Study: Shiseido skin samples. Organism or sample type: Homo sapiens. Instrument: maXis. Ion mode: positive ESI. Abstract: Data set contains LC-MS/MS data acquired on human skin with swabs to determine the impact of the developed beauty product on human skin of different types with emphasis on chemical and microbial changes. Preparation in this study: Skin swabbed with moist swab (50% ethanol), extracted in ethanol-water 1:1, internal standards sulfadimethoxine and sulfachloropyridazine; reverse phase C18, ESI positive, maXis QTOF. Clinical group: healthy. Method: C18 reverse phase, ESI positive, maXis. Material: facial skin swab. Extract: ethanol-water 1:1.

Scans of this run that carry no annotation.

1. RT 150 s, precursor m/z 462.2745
89.0630 35
101.0598 37
133.0856 111
145.0873 29
177.1107 65
221.1420 28
295.1731 22
312.1034 27
401.2405 50
418.7601 22
427.2464 21
445.2629 999
446.2646 267
447.2689 87

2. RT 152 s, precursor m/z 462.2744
101.0600 27
133.0840 39
171.0815 18
177.1090 33
189.1145 19
195.1238 53
239.1485 30
251.1476 18
293.1257 24
329.1740 18
431.1921 20
445.2647 999
446.2680 164
447.2758 24

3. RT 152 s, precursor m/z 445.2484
99.0405 274
101.0602 304
133.0865 929
145.0838 587
175.0733 619
177.1136 438
178.1093 352
183.1230 306
189.1120 490
229.1246 373
247.1267 339
265.1441 999
293.1167 490
295.1825 313

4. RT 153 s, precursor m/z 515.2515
133.0863 368
153.0542 705
195.1212 438
215.0933 333
239.1492 299
241.1070 357
259.1165 605
273.1313 141
285.1321 154
293.1232 332
303.1439 836
347.1680 999
348.1712 363
391.1985 537

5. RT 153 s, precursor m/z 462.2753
133.0864 71
145.0851 53
149.0596 55
173.0587 59
177.1086 58
195.1227 81
197.0772 59
277.0975 63
293.0976 58
293.1286 148
340.2313 52
445.2631 999
446.2653 295
462.2807 87

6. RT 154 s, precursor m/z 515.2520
133.0820 113
153.0536 387
171.0654 88
185.0770 94
195.1206 82
197.0815 103
215.0892 207
216.0915 77
259.1148 390
285.1335 132
303.1447 337
347.1692 136
512.2741 999
513.2748 308

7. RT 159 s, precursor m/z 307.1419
109.0265 194
129.0499 296
133.0864 159
153.0556 322
173.0764 999
191.0795 187
193.0642 247
217.0919 255
219.0815 212
235.1095 166
241.1074 202
249.0664 176
261.1253 216
305.2161 271

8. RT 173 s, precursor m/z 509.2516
133.0835 335
153.0567 474
171.0621 404
195.1195 462
215.0910 439
239.1481 347
259.1155 449
285.1279 284
303.1418 999
347.1682 864
391.2016 730
427.2231 268
435.2184 467
506.2285 299

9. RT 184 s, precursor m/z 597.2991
133.0508 618
195.0736 504
239.0875 471
241.0425 441
259.0480 523
265.0387 365
285.0610 508
303.0657 887
347.0783 779
391.0939 999
435.1101 879
479.1253 367
594.1250 369
594.6329 486

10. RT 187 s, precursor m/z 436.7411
89.0124 649
108.9704 510
133.0163 653
152.9747 768
195.0218 594
216.9913 869
239.0229 778
260.9941 965
283.0279 529
304.9968 999
349.0000 589
390.9918 410
393.0015 401
434.9949 600

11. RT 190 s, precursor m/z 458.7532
89.0591 343
109.0281 340
133.0874 535
153.0539 305
195.1208 360
217.1012 586
239.1477 554
261.1314 506
283.1775 387
305.1582 999
327.2019 383
349.1857 601
435.2213 370
457.2264 258

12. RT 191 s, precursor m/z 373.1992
133.0807 241
137.0595 999
153.0509 431
177.1114 371
178.1162 298
183.0775 236
184.0635 262
188.1016 280
283.1657 280
284.1761 462
305.1554 228
332.8649 244
371.1523 353
371.2308 260

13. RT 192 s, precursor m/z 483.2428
133.0824 422
153.0522 333
173.0777 266
195.1225 313
217.1030 799
239.1457 299
261.1311 999
283.1728 461
285.1309 289
305.1567 919
349.1778 496
350.1916 267
393.2080 662
437.2304 324

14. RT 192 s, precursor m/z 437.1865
189.0432 104
207.0547 241
233.0700 149
251.0795 358
277.0952 250
303.1122 87
348.6607 75
370.1718 109
403.2068 394
403.7099 182
414.1988 999
414.7008 450
415.2061 87
435.2577 74

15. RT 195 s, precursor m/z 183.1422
89.9364 88
100.0737 89
113.9632 146
146.9579 103
151.0556 151
156.0083 108
156.1366 999
157.1431 185
159.9672 277
160.0930 179
162.0069 108
174.0677 151

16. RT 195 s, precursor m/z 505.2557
119.0872 433
153.0495 464
197.0787 467
217.1038 617
261.1302 999
283.1776 626
305.1645 715
349.1871 941
350.2055 383
350.6918 396
393.2052 877
437.2355 423
457.2063 430
484.8984 396

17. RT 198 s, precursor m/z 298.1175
89.0600 422
95.0893 422
131.0482 544
174.1332 399
175.0847 409
189.0425 452
196.0894 999
218.0990 485
219.0740 429
233.0663 798
234.0771 439
252.1272 435
277.0970 412
293.1545 425

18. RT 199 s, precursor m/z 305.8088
133.0864 170
174.0718 309
189.0399 608
207.0535 396
233.0708 685
234.0736 223
240.1154 353
240.1560 163
249.1179 198
251.0786 999
262.1295 439
277.0943 748
284.1411 290
295.1087 161

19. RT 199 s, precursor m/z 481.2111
189.0422 82
207.0517 163
233.0681 267
251.0799 172
277.0952 228
392.1822 76
414.1969 125
436.2074 135
447.2365 393
447.7357 244
450.2421 79
458.2259 999
458.7253 327
459.2277 72

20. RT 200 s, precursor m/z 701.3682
177.1091 951
187.1039 799
205.0464 839
263.1341 895
267.0078 783
301.9894 975
302.0704 903
330.9966 863
474.1437 727
479.2847 975
534.8782 943
547.3898 743
562.1011 999
699.8669 831

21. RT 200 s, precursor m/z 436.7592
89.0341 385
133.0479 999
177.0603 350
178.0666 106
188.0504 251
210.0568 139
221.0757 217
239.0776 105
243.0804 141
265.0875 79
283.0969 72
351.9893 74
353.1152 66
428.1398 99

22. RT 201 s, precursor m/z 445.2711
89.0329 534
133.0471 999
173.0828 214
177.0578 262
206.9915 205
221.1308 226
233.0068 184
240.0520 274
277.0190 291
320.0929 222
364.1226 191
389.0497 208
428.1366 186
439.1339 300

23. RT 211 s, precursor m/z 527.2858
89.0590 805
131.0701 84
133.0843 999
144.0773 147
175.0952 90
177.1124 727
178.1187 96
188.1005 84
210.1149 113
221.1403 170
232.1246 71
261.1313 83
265.1689 80
516.3099 113

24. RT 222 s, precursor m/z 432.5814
87.0456 132
89.0573 354
102.0666 156
107.0728 173
133.0845 999
139.1075 121
164.1018 150
177.1104 363
177.1355 108
221.1384 126
239.1436 194
267.0630 102
283.1709 322
325.8656 107

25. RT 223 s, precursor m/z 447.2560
89.0582 420
102.0663 166
117.0880 92
124.0796 156
131.0703 99
133.0840 999
155.0959 197
168.1051 80
177.1100 531
199.1228 90
221.1388 135
239.1466 113
283.1773 114
327.2027 135

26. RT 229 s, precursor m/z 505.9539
89.0582 582
124.0828 53
133.0846 999
134.0855 89
155.0986 110
164.1026 106
177.1121 709
178.1164 88
195.1241 54
221.1361 259
265.1630 119
283.1786 200
328.2025 49
371.2262 61

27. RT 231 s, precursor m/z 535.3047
87.0419 106
89.0594 505
117.0891 85
131.0686 171
133.0854 999
134.0886 96
146.0946 102
155.0999 117
177.1115 539
199.1216 75
219.1192 115
221.1361 172
283.1729 175
327.2010 94

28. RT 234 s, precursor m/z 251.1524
93.0655 287
198.9643 276
208.9361 201
215.0220 324
216.9391 239
232.9262 254
233.1465 280
234.9496 999
247.9688 265

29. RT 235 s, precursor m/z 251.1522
97.1013 260
139.1399 174
188.9737 185
203.7751 94
205.0865 250
205.1563 39
221.0736 237
233.0590 213
233.1617 185
234.9508 999
249.1561 268

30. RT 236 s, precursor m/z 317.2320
115.0437 132
153.0861 104
198.1855 999
214.1093 95
216.9810 88
221.9234 130
227.1554 105
230.1146 84
239.9415 106
245.1517 110
271.9126 131
293.1451 114
299.1922 134
302.0676 138
